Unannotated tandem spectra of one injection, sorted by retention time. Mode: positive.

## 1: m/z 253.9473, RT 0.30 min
- intense [> 30 %]: 185.9602
- moderate [10–30 %]: 215.9650
- faint [≤ 10 %]: 118.0866; 135.9772; 137.0461; 137.0712; 164.9305; 207.9730; 210.9778

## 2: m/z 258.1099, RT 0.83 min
- intense [> 30 %]: 104.1076; 258.1105
- moderate [10–30 %]: 86.0971; 125.0005; 184.0738
- faint [≤ 10 %]: 56.9656; 60.0816; 70.0657; 84.9603; 213.9855; 231.9954; 234.9513

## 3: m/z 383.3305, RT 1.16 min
- intense [> 30 %]: 81.0705; 383.3301
- moderate [10–30 %]: 57.0707; 93.0706; 95.0864; 109.1020
- faint [≤ 10 %]: 55.9175; 67.0551; 69.0709; 70.0660; 83.0866; 93.0959; 105.0704; 110.0737; 135.1181; 147.1173; 175.1124

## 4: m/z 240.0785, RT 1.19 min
- intense [> 30 %]: 125.0156; 142.0780; 151.0313; 177.0470; 195.0576; 205.0419; 223.0524; 240.0782
- moderate [10–30 %]: 127.0128; 138.9948; 141.0703; 163.0311; 170.0729; 179.0262; 222.0680
- faint [≤ 10 %]: 67.0551; 111.0445; 115.0548; 116.0625; 117.0705; 128.0625; 138.0110; 159.0813; 165.0278; 166.0422; 169.0645; 169.0764; 179.0623; 181.0413; 181.0592; 188.9249; 193.9298; 194.0734; 204.0579; 209.0541; 222.0865

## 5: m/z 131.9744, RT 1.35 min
- intense [> 30 %]: 86.0971; 122.0197
- moderate [10–30 %]: 90.9039; 99.0039
- faint [≤ 10 %]: 69.0708; 86.0065; 90.0556; 97.0082

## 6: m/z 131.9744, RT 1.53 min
- intense [> 30 %]: 86.0971; 122.0197
- moderate [10–30 %]: 90.9039; 99.0039
- faint [≤ 10 %]: 69.0707; 86.0066; 97.0084

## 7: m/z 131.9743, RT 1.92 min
- intense [> 30 %]: 86.0971; 99.0039; 122.0197
- moderate [10–30 %]: 90.9039
- faint [≤ 10 %]: 69.0706; 97.0082

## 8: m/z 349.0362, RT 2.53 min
- intense [> 30 %]: 349.0380
- moderate [10–30 %]: 153.0412
- faint [≤ 10 %]: 61.0289; 62.9281; 81.0707; 83.0497; 91.0549; 95.0499; 95.0861; 97.0655; 105.0705; 109.0655; 119.0860; 121.0652; 123.0811; 131.0862; 133.1016; 136.0625; 137.0463; 142.9476; 157.1010; 168.1572; 169.1014; 173.1325; 177.1288; 238.2120; 267.1744; 274.0561; 295.2051; 300.6903

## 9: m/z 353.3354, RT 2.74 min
- intense [> 30 %]: 85.0290; 353.3362
- faint [≤ 10 %]: 285.2061

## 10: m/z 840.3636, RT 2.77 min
- intense [> 30 %]: 498.1510; 557.1643; 616.1771
- moderate [10–30 %]: 497.1432
- faint [≤ 10 %]: 483.1278

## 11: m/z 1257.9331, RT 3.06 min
- intense [> 30 %]: 184.0737
- moderate [10–30 %]: 104.1075; 125.0002; 524.3720; 734.5698; 1257.9377
- faint [≤ 10 %]: 98.9847

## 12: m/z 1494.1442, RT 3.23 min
- intense [> 30 %]: 184.0735
- moderate [10–30 %]: 125.0001; 734.5695; 760.5841; 1494.1488

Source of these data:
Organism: Mus musculus
MS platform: Q Exactive Plus
This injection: health: healthy; material: lung tissue; treatment: uninfected control; extract: methanol-water then dichloromethane-methanol; latitude and longitude as deposited: 35.19 N, 97.44 W; method: C8 reverse phase, positive polarity, ddMS2, Q Exactive Plus
Data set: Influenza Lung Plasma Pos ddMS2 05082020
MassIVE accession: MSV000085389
